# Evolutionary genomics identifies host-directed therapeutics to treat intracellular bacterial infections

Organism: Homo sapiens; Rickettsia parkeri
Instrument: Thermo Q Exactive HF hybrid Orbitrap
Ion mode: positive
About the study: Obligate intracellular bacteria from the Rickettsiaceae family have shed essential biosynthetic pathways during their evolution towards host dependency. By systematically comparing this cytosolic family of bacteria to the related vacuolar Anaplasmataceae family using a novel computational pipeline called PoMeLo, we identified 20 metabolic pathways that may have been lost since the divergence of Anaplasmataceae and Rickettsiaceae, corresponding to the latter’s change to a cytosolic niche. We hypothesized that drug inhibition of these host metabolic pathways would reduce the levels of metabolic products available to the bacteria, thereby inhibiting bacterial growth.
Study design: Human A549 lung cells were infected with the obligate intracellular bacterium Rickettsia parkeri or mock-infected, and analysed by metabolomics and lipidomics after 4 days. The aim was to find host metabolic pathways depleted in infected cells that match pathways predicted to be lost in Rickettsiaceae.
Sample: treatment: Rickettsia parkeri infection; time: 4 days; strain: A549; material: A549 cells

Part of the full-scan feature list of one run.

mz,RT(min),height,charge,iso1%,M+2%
966.8481,10.03,6.9e6,1,71,-
980.8634,10.03,5.3e6,1,71,-
714.6183,10.04,6.8e6,1,45,-
878.7607,10.04,3.0e6,1,66,-
369.3515,10.04,2.7e6,1,30,-
838.7864,10.05,3.7e6,-,-,-
1478.0031,10.05,2.5e6,1,96,-
1276.3548,10.05,9.2e5,-,-,-
908.7697,10.06,1.0e7,1,62,-
1456.0250,10.06,4.3e6,1,84,50
852.7988,10.06,3.1e6,1,58,16
952.7748,10.06,2.4e6,1,83,-
1278.3546,10.06,1.5e6,1,52,49
798.7362,10.06,1.2e6,-,-,-
1546.4016,10.06,9.4e5,-,-,-
495.4407,10.07,1.7e6,1,45,-
837.7684,10.07,1.5e6,-,-,-
954.7876,10.07,1.0e6,-,-,-
815.6541,10.07,9.0e5,-,-,-
799.6778,10.07,4.5e6,1,63,20
839.7895,10.07,2.2e6,-,-,-
935.7886,10.08,6.7e6,-,-,-
851.7860,10.08,3.2e6,-,-,-
1571.4135,10.08,2.5e6,1,118,-
901.7255,10.08,1.9e6,-,-,-
867.8119,10.08,1.4e6,-,-,-
1480.0164,10.09,1.1e6,-,-,-
866.8084,10.10,6.5e6,-,-,-
836.7605,10.10,3.6e6,-,-,-
1597.4298,10.10,1.9e6,1,71,-
1573.4205,10.10,1.6e6,-,-,-
841.6692,10.11,2.4e6,-,-,-
902.7291,10.11,1.2e6,-,-,-
819.3871,10.11,1.2e6,-,-,-
934.7852,10.12,9.4e6,-,-,-
521.4563,10.12,6.8e6,1,38,-
1502.0775,10.12,1.6e6,-,-,-
551.4970,10.12,1.5e6,-,-,-
438.3788,10.12,1.1e6,-,-,-
870.7037,10.12,9.3e5,-,-,-
876.8000,10.12,1.2e7,1,64,-
825.6943,10.12,1.1e7,1,54,20
1435.0376,10.12,3.1e6,1,96,47
820.3025,10.12,1.4e6,-,-,-
896.8227,10.12,1.1e6,-,-,-
1499.0690,10.13,8.3e6,1,88,46
893.8284,10.13,3.0e6,-,-,-
850.7750,10.14,7.5e6,-,-,-
998.8163,10.14,5.5e6,-,-,-
550.4909,10.14,4.8e6,-,-,-
523.4725,10.14,3.7e6,1,31,-
863.7838,10.14,3.3e6,-,-,-
842.6714,10.14,1.6e6,-,-,-
341.2432,10.14,1.2e6,-,-,-
224.1886,10.14,9.1e5,-,-,-
548.4756,10.15,3.1e6,-,-,-
821.8335,10.15,2.4e6,-,-,-
821.1549,10.15,1.4e6,-,-,-
847.1888,10.15,1.2e6,-,-,-
1483.0445,10.15,1.0e6,-,-,-
999.8215,10.16,3.7e6,-,-,-
1464.0618,10.16,1.7e6,-,-,-
847.6614,10.17,3.0e6,2,63,-
822.0745,10.17,1.5e6,-,-,-
1444.0246,10.17,1.2e6,-,-,-
304.1751,10.17,9.4e5,-,-,-
845.3379,10.18,1.6e6,-,-,-
521.5127,10.18,1.2e6,-,-,-
258.0975,10.18,9.9e5,-,-,-
482.4052,10.18,9.6e5,-,-,-
849.1621,10.18,9.1e5,-,-,-
575.5031,10.18,1.1e7,-,-,-
549.4877,10.18,1.1e7,-,-,-
1461.0531,10.18,9.8e6,1,92,49
547.4720,10.18,8.2e6,-,-,-
980.8056,10.19,4.0e6,1,71,44
301.7964,10.19,3.8e6,-,-,-
839.9122,10.19,9.6e5,-,-,-
1466.0060,10.20,1.2e6,-,-,-
902.8169,10.20,1.2e7,1,69,-
354.2849,10.20,3.4e6,-,-,-
1078.9321,10.20,1.1e6,-,-,-
574.4914,10.20,1.1e6,-,-,-
955.7953,10.21,1.2e7,1,40,-
867.6845,10.21,2.9e6,1,59,-
847.3040,10.21,1.1e6,-,-,-
1026.9002,10.21,1.1e6,-,-,-
846.8504,10.22,5.4e6,1,57,-
576.5068,10.22,5.0e6,-,-,-
846.8292,10.22,4.1e6,1,63,-
846.8775,10.22,1.9e6,-,-,-
782.7236,10.22,1.8e6,1,52,-
1052.9169,10.22,1.6e6,-,-,-
1487.0664,10.22,1.5e6,-,-,-
1025.8950,10.22,1.1e6,-,-,-
766.5798,10.22,9.6e5,-,-,-
573.4880,10.23,2.1e6,-,-,-
867.7630,10.23,9.1e5,-,-,-
893.6982,10.23,1.6e6,-,-,-
1077.9313,10.23,1.4e6,-,-,-
